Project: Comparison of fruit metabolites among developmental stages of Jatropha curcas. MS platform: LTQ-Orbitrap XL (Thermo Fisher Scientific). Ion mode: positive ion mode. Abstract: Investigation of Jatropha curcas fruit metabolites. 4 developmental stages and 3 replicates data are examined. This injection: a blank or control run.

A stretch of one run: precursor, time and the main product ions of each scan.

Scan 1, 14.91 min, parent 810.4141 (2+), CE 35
strong (>30%): 679.8104 680.5771 736.6058
medium (5-30%): 666.1640 722.6766 737.5803 787.8898 788.5991 793.5148 801.7780 1065.5137 1164.4481 1165.5090 1221.4417 1222.5000
weak (<5%): 994.4387

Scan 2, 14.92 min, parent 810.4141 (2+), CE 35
strong (>30%): 680.0829 736.5980
medium (5-30%): 666.0753 681.0873 722.5894 737.5660 788.1253 801.8038 802.5392 1065.3994 1164.4510 1165.4735 1221.4724 1222.5269
weak (<5%): 789.1242 793.1600 1166.4733

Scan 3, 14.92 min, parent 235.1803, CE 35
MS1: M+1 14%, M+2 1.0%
strong (>30%): 86.0399
medium (5-30%): 87.0705 166.0569
weak (<5%): 151.0892

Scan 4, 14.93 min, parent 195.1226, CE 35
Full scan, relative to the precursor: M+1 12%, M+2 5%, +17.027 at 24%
strong (>30%): 89.1268 133.0550 138.0573 177.1037
medium (5-30%): 107.1188 135.1608 149.1930 151.0360 152.9932

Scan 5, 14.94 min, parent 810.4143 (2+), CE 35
strong (>30%): 736.5880
medium (5-30%): 666.0597 679.9009 680.5471 722.6163 737.6462 787.7707 788.5522 793.1561 801.8879 994.3614 1065.4258 1164.4727 1165.5181 1221.4727
weak (<5%): 1066.5046

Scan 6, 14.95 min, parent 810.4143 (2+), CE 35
strong (>30%): 679.8401 736.3704 737.0638 801.8128 1164.4878
medium (5-30%): 665.8766 666.5265 680.4462 681.0931 722.6928 738.0220 788.1142 788.9166 793.6006 802.5924 994.3609 1065.4453 1066.4414 1165.5176 1166.5083 1221.5656 1222.6049

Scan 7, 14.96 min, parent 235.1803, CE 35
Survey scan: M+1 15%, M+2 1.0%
strong (>30%): 86.0758
medium (5-30%): 87.0497 166.0710

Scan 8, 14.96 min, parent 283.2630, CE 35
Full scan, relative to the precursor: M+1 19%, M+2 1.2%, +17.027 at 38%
strong (>30%): 247.2330 265.1799
medium (5-30%): 95.0835 97.1138 111.0375 121.1416 123.0764 133.0333 137.1272 149.1962 151.0937 163.2058 165.1885 169.1381 177.1760 266.9579
weak (<5%): 93.0865 155.1186

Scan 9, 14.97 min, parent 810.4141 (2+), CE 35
strong (>30%): 679.8051 680.6192 736.2889 737.0224 1164.4275
medium (5-30%): 665.8598 666.5469 722.3896 723.2717 738.0324 787.8229 788.6038 793.2699 794.1003 801.8007 994.4366 1065.4989 1066.4600 1165.5000 1221.5044 1222.4390
weak (<5%): 728.3394

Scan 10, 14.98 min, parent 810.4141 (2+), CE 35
strong (>30%): 680.0517 736.3980 737.0756 801.8113
medium (5-30%): 666.0057 681.0410 722.4152 723.0319 728.0820 737.9909 787.9091 788.5876 793.1821 802.6013 995.4230 1065.3652 1066.4521 1164.5115 1165.5024 1166.5237 1221.5339 1222.6451

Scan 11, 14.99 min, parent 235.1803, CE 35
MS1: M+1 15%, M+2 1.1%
strong (>30%): 86.0488
medium (5-30%): 87.1038 166.0785

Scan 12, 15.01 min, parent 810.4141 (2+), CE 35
strong (>30%): 679.7991 680.5190 736.4004 737.2112
medium (5-30%): 665.8868 666.5038 722.6276 723.5105 728.0640 788.0600 793.5247 801.7982 994.4082 1065.3938 1066.4607 1164.4879 1165.4475 1166.4808 1221.5591 1222.5653
weak (<5%): 789.0681 995.3752

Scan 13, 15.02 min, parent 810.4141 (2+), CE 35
strong (>30%): 680.1112 736.6088
medium (5-30%): 666.0956 680.8843 722.6806 737.5712 787.8161 788.6010 802.0482 1065.3938 1164.5110 1165.5453 1221.4607
weak (<5%): 793.1526 801.4329 994.4521 1066.4590 1222.5541

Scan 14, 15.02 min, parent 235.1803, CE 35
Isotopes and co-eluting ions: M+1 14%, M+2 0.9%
strong (>30%): 86.0204
medium (5-30%): 166.1067

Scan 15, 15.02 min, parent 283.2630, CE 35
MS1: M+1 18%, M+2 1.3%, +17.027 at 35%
strong (>30%): 247.2175 265.2123
medium (5-30%): 95.0519 97.0618 109.0699 121.1091 133.1546 135.0866 137.1651 149.0869 151.0860 163.2036 165.1125 169.0395 177.1938 191.2435 266.8599
weak (<5%): 107.1459 111.0583 155.0840

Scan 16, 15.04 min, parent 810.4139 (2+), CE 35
strong (>30%): 680.0439 736.3749 737.0273 1164.4325
medium (5-30%): 665.8216 666.5688 681.1301 722.6030 727.6630 737.9407 787.8235 788.6462 793.1667 794.0082 801.8465 994.3825 1065.4417 1066.5454 1165.5095 1166.5214 1221.5681 1222.5332

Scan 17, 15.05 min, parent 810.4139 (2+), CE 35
strong (>30%): 680.0842 736.5739
medium (5-30%): 665.8727 666.5179 681.0610 722.3493 723.1296 737.5572 788.1254 793.1901 801.7844 802.3892 1065.4677 1164.4341 1165.4902 1221.5109
weak (<5%): 1066.5068 1166.5554 1222.5229

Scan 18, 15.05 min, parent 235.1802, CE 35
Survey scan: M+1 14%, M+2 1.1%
strong (>30%): 86.0516
medium (5-30%): 87.0808 166.0603

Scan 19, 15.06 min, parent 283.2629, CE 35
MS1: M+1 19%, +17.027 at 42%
strong (>30%): 247.2153 265.1737
medium (5-30%): 95.0518 107.1235 109.0944 121.0610 123.1580 133.0399 135.0827 149.1724 163.2011 165.1167 169.0923 177.1678 267.0365

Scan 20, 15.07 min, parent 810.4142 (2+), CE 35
strong (>30%): 680.0622 736.5853
medium (5-30%): 666.0197 681.0139 722.4479 723.1586 737.5235 787.8448 788.5305 793.7153 802.0193 1065.4543 1164.5038 1165.5309 1221.4915
weak (<5%): 994.3013 1066.4977 1222.5012

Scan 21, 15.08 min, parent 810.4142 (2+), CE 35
strong (>30%): 680.1176 736.3465 737.1365 801.7772 1164.4602
medium (5-30%): 666.1223 681.1456 722.4091 723.1352 727.6171 787.7866 788.5167 793.1468 794.1021 802.5599 994.3951 1065.4424 1066.5233 1165.5125 1166.5571 1221.5657 1222.6194

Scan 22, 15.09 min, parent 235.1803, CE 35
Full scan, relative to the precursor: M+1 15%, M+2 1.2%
strong (>30%): 86.0573
medium (5-30%): 166.1163

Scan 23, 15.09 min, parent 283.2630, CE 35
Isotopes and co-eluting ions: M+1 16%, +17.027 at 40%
strong (>30%): 247.1890 265.1386
medium (5-30%): 97.0661 121.0344 133.0855 135.1234 149.1704 163.1745 165.1982 177.1323 267.0731
weak (<5%): 93.0467 107.1314 137.1053 169.0336 191.1311 241.1609

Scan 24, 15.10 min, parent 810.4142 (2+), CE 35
strong (>30%): 680.1043 736.6284
medium (5-30%): 666.0780 681.0858 722.5816 737.6023 788.1049 801.8802 1065.4591 1164.4558 1165.4629 1221.4980
weak (<5%): 727.8668 793.1697 1222.5398

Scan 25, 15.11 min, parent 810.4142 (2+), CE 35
strong (>30%): 679.8209 680.5091 736.3196 737.1656 801.7641
medium (5-30%): 665.8507 666.5814 722.3733 723.0888 787.8505 788.4833 793.1519 793.9820 802.4686 994.3637 1065.4124 1066.4460 1164.4764 1165.4781 1166.4680 1221.5483 1222.5804

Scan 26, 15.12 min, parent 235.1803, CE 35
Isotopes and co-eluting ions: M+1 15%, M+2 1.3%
strong (>30%): 86.0765
medium (5-30%): 166.0756

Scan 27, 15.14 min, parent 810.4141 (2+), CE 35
strong (>30%): 680.0318 736.3578 737.1217 788.1185 1164.4703
medium (5-30%): 666.0532 667.0021 681.0341 722.3707 723.0997 727.7718 789.0002 793.1079 794.0141 801.7561 994.2841 1065.4189 1066.5457 1165.5538 1166.4172 1221.5049 1222.5909

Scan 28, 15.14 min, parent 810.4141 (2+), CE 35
strong (>30%): 736.5721
medium (5-30%): 665.9108 666.5137 679.8094 680.5076 722.6691 737.5229 787.8303 788.4411 793.5291 801.8266 802.4733 1065.4092 1164.4818 1165.5273 1221.4626
weak (<5%): 681.5840 789.2252 994.3638 1066.4155 1222.5472

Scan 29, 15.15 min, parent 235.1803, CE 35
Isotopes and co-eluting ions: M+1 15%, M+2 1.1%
strong (>30%): 86.0369
medium (5-30%): 166.0637
weak (<5%): 151.1247

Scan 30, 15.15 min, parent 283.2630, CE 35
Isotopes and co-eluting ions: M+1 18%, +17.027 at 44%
strong (>30%): 247.2878 265.1838
medium (5-30%): 97.0706 107.1373 111.0268 121.0706 123.0962 133.1343 135.1208 137.0912 151.1849 163.1974 165.2038 177.1295 191.1732 267.0633
weak (<5%): 89.0831 169.1028 239.1474
